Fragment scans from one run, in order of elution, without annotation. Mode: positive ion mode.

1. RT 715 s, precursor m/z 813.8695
99.0775 2
115.0756 2
117.0874 2
233.1709 2
409.2612 2
438.2856 2
447.2829 2
497.3198 2
512.3237 3
518.3413 2
526.3442 2
554.3619 2
606.3909 2
764.8348 2
765.1785 4
765.4987 3
811.5367 2
813.8722 100

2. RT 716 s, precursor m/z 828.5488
177.1139 2
380.2448 3
389.2448 2
431.2747 2
438.2837 3
447.2673 2
496.3265 2
505.3167 4
534.3354 2
563.3532 4
563.8572 2
592.8815 3
599.3947 3
621.3995 3
737.4886 2
795.5258 3
825.5339 2
828.5461 100

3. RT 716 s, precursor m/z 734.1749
117.0876 41
157.1228 42
380.2391 57
431.2777 51
438.2833 63
447.2821 50
453.2882 100
467.3047 56
482.3110 80
505.3281 64
540.3391 40
563.3712 49
593.3828 38
621.3950 54
679.4434 41
686.8006 62
687.1301 54
687.4579 47

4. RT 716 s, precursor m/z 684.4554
371.2410 39
380.2419 80
389.2519 86
409.2626 60
409.7664 38
438.2842 100
447.2910 81
467.3027 71
467.8063 59
496.3267 69
496.8260 55
505.3301 54
525.3443 45
563.3647 66
615.4903 51
621.4111 71
679.4542 62
681.9400 40

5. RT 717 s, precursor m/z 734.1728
117.0877 56
366.2216 56
395.2537 90
409.2591 68
419.2533 57
438.2784 57
447.2927 66
453.2895 75
467.3072 56
496.3274 86
511.3257 79
525.3469 54
540.3483 79
615.4896 63
651.4160 53
679.4514 73
686.8007 100
687.1313 55

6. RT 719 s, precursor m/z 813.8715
117.0893 3
133.0868 2
157.1208 2
367.2156 2
380.2440 2
409.2676 2
425.2563 4
432.2603 2
447.2857 3
454.2784 2
512.3202 2
541.3411 2
570.3560 2
607.3940 2
628.4031 2
679.4611 2
737.4874 2
813.8712 100

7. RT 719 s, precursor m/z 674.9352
108.0844 5
177.1099 8
203.0513 10
331.2067 5
438.2945 5
446.2769 6
447.2837 6
476.2912 7
541.3366 5
548.8483 6
663.6730 5
665.4307 5
671.4662 5
674.9402 100

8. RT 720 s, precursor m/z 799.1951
99.0778 2
117.0908 2
151.0806 2
175.1308 2
186.1209 1
319.1668 2
403.2427 2
438.2796 2
447.2852 2
461.2842 2
497.3136 2
548.3508 4
563.3719 2
606.3856 2
755.2382 1
755.4930 2
783.4915 2
799.1984 100

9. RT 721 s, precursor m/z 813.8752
99.0772 2
117.0868 2
377.2085 2
380.2409 2
396.2359 2
409.2610 3
421.2361 2
425.2559 2
496.3304 2
512.3099 3
519.3285 2
541.3472 3
599.3729 3
621.4089 2
737.4940 2
769.4819 2
795.5253 2
813.8716 100

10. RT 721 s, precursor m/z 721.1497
117.0883 3
175.1266 3
206.8880 2
389.2531 3
438.2842 4
447.2842 3
489.8230 2
491.3101 2
505.3329 2
518.3394 2
621.4143 2
679.4509 2
718.4644 5
718.7245 9
718.9646 6
719.2122 5
719.4698 4
721.1479 100

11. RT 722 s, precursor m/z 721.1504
402.2548 2
409.2600 2
431.2696 3
433.2724 2
438.2857 3
447.2893 2
467.3029 4
467.8057 2
489.3203 3
505.3239 3
554.3694 2
607.3874 3
718.4584 6
718.7100 6
718.9662 6
719.2163 5
719.4608 2
721.1509 100

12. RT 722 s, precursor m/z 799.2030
186.1204 2
203.0481 2
403.7437 2
435.2546 2
461.2810 2
461.7890 2
467.3016 2
468.2980 2
490.3045 2
490.7960 2
519.3326 2
577.3660 2
606.3893 2
679.4527 2
725.4576 2
737.4896 2
795.5240 2
799.1991 100

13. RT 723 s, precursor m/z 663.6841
337.2083 4
435.2609 4
540.3485 4
541.3412 4
661.5084 5
663.6838 100

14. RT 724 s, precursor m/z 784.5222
410.2592 2
417.2619 2
447.2951 2
460.2922 2
467.3063 3
468.2953 2
496.3260 3
497.3152 4
504.3202 2
584.3776 3
613.3996 3
615.4908 2
735.4838 3
735.8156 2
737.4945 2
744.2225 2
744.4839 2
784.5221 100

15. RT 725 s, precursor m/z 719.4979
117.0894 100
175.1317 66
380.2423 59
402.2651 54
431.2721 72
431.7698 69
433.2788 53
438.2859 99
438.7839 54
467.3063 66
489.3124 68
491.3110 74
496.3220 57
505.3303 80
518.3283 64
525.3472 52
700.2089 56
717.4764 58

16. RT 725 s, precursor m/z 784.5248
117.0910 3
177.1139 2
438.2875 2
467.3025 2
467.8054 3
468.2890 3
468.7939 2
497.3204 4
505.3385 2
526.3330 3
533.3472 2
555.8577 2
584.3807 2
621.4041 2
679.4549 2
737.4932 2
782.5569 2
784.5227 100

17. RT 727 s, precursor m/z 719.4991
99.0815 70
175.1308 72
313.1924 74
431.2788 85
438.2807 100
460.2971 83
461.2870 64
467.2974 79
489.3144 87
496.8258 86
518.8423 64
547.3584 68
583.3831 66
607.3789 70
621.4055 72
622.4170 77
700.2059 70
716.4596 65

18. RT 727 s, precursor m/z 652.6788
439.2759 4
649.4249 5
652.6782 100

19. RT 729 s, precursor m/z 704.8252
186.1231 39
371.2354 72
380.2393 75
389.2495 77
409.2569 41
409.7663 82
438.2823 75
438.7903 40
447.2884 100
467.3036 81
467.8040 54
496.3244 77
505.3287 86
525.3471 91
563.3704 46
621.4151 75
679.4519 71
685.7032 48

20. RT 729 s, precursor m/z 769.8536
203.0472 2
380.2424 2
389.2537 2
409.2584 3
431.2710 2
438.2845 3
446.2761 2
496.3201 2
505.3359 2
525.3452 3
579.3607 2
591.3802 3
695.4451 2
720.8155 3
721.1445 2
721.8112 3
733.4786 3
769.8479 100

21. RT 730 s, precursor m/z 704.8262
117.0906 58
175.1348 38
186.1263 35
380.2328 43
389.2506 38
409.2617 60
438.2857 75
438.7897 50
447.2859 49
467.3004 100
496.3289 75
505.3289 60
563.3664 59
583.8881 43
621.4183 45
679.4560 67
680.4637 38
701.2178 36

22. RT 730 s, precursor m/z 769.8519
99.0801 2
371.2366 2
380.2409 2
409.2577 3
417.2612 2
446.2780 3
446.7722 2
447.2940 2
467.3005 3
475.3014 2
504.8261 2
505.3341 3
511.3289 2
525.3445 2
533.3438 2
563.3737 2
721.1565 2
769.8489 100

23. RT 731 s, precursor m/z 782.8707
410.2518 39
439.2742 35
447.2857 27
467.8007 29
555.3560 26
563.3727 27
584.3873 28
623.4016 29
679.4553 34
681.4196 25
737.5066 30
779.1774 37
779.5049 29
779.5480 30
780.5070 79
780.7552 80
781.0123 100
781.2653 55

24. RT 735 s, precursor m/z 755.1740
157.1205 3
175.1312 3
308.1916 2
371.2308 2
380.7469 2
424.2646 3
424.7679 2
438.2763 3
453.2878 6
482.3103 3
511.3294 3
525.3423 2
540.8594 3
706.1444 5
706.4666 4
706.8044 3
711.2048 2
755.1718 100

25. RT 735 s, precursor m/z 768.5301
117.0877 72
351.2202 50
365.1082 65
388.2378 52
409.2552 53
417.2601 73
438.2782 61
447.2912 61
475.2994 100
505.3360 58
533.3409 64
591.3849 54
621.4203 50
695.4512 84
737.4916 61
764.8511 74
766.2374 53
766.4932 69

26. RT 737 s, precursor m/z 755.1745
184.0734 2
233.1789 2
371.2390 3
419.2599 3
424.2724 4
438.7873 2
453.2900 4
467.3080 3
482.3151 3
482.8145 3
496.3177 2
511.3308 3
593.3826 2
621.4122 2
706.4843 2
706.8166 3
709.4627 2
755.1738 100

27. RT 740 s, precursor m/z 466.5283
135.0005 4
203.0496 4
216.9191 7
466.5310 100

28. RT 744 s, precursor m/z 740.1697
117.0906 4
179.1143 5
380.2468 3
431.2744 4
431.7792 6
438.2830 5
491.3088 3
496.8345 4
554.3714 3
576.3743 3
736.4757 12
736.7297 21
736.9852 20
737.2324 10
737.4928 8
737.7349 4
738.4960 4
740.1656 100

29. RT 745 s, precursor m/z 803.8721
157.1190 3
226.9513 4
233.1759 2
352.2141 4
417.2584 3
439.2720 3
447.2890 3
467.3064 2
497.3171 5
555.8691 2
569.8759 2
584.3788 2
613.4106 2
639.5551 2
737.4851 2
758.4896 2
803.8724 100

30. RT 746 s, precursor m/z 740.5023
117.0925 2
380.2647 2
402.2550 2
431.2762 3
438.2872 4
467.3017 3
518.3419 2
525.3503 2
547.3741 2
549.3625 2
621.4156 2
663.4386 2
736.7307 8
736.9811 10
737.2316 11
737.4853 7
737.7346 4
740.5002 100

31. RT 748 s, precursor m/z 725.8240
117.0896 3
351.2220 3
380.2447 5
389.2422 4
409.2626 5
438.2817 3
438.7858 3
447.2891 4
467.3076 5
496.3215 5
497.3276 3
525.3514 3
621.4142 3
679.4675 3
685.4268 4
722.2245 4
722.4682 5
725.8248 100

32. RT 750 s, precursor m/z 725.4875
117.0938 3
157.0990 3
380.2400 3
389.2518 3
409.2697 7
409.7679 5
438.2822 3
447.2932 5
467.3030 3
496.3228 4
505.3265 3
525.3494 4
554.3638 3
554.8705 3
563.3831 3
679.4595 3
722.2183 3
725.4892 100

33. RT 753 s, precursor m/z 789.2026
117.0882 3
216.9220 3
233.1743 4
366.2285 3
388.2391 3
389.2553 3
417.2665 5
438.2752 4
446.2957 3
446.7802 3
518.3314 3
533.8458 3
591.3911 3
720.6461 5
737.4948 3
786.0629 3
787.5465 3
789.2001 100

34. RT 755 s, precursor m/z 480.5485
184.9792 6
480.5465 100

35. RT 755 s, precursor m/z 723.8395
186.1234 44
380.2451 44
389.2476 56
409.2608 56
438.2882 100
438.7841 85
447.2893 88
467.3024 93
467.8090 53
496.3223 76
525.3477 48
525.8493 52
554.3667 72
554.8780 69
563.3738 75
612.4101 42
621.4171 48
679.4510 58

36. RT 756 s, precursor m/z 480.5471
162.0461 3
176.0707 3
464.5190 3
480.5497 100

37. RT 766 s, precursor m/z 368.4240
135.0025 5
324.3250 39
325.3315 12
368.4240 100

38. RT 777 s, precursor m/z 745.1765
186.1215 3
380.2433 4
438.2852 4
467.3004 3
496.3248 4
505.3272 3
563.3715 3
679.4654 3
728.9900 3
729.9921 3
745.1725 100

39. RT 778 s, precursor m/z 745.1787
351.2283 3
389.2333 3
409.2669 7
438.2913 5
447.3144 3
467.2986 4
496.8246 4
525.3439 6
554.3788 3
729.2318 5
745.1752 100

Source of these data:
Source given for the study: food metagenome
Mass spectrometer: maXis
Sample: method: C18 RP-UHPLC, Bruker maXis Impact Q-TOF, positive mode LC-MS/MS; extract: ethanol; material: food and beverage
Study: Global Foodomics dataset 3500
